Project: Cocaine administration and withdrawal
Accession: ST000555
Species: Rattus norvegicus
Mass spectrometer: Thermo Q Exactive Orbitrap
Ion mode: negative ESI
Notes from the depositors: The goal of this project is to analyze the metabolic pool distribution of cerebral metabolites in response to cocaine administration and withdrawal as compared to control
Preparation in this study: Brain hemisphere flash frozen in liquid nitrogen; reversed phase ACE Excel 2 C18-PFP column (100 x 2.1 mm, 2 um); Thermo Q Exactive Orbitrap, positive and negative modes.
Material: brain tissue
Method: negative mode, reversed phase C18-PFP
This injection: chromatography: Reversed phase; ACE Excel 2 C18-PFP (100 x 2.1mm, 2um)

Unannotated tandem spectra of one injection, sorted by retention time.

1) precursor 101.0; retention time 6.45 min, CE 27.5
100.9|100.0
56.9|7.7

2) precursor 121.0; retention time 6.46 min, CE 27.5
120.9|100.0
76.9|5.8

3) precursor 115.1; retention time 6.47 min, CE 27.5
115.0|100.0
97.0|1.7
70.9|0.8

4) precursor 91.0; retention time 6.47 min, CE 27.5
90.9|100.0
88.9|5.4
70.9|8.5
59.0|3.6

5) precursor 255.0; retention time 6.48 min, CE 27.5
254.9|13.7
245.8|2.6
238.0|3.9
236.9|100.0
236.1|8.7
211.0|3.6

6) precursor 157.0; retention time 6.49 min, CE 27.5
157.1|100.0
139.0|2.7
137.9|1.0
129.1|1.4
128.2|0.6
114.1|1.2
113.0|5.9
111.0|2.0
100.9|0.6
97.0|0.6

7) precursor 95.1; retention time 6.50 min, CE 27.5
94.9|100.0
94.1|6.1

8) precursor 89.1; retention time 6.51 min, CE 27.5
88.9|100.0
87.9|9.4

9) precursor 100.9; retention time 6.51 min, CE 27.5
101.0|100.0
73.1|1.5
58.0|0.6
57.0|2.9

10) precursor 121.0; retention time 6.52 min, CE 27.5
120.9|100.0
93.0|1.0
77.0|4.8

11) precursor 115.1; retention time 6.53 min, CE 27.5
115.0|100.0
97.0|2.7
87.1|0.7
70.8|1.1

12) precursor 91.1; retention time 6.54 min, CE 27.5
91.0|100.0
88.9|3.4
75.0|1.4
71.0|7.4
59.0|4.6
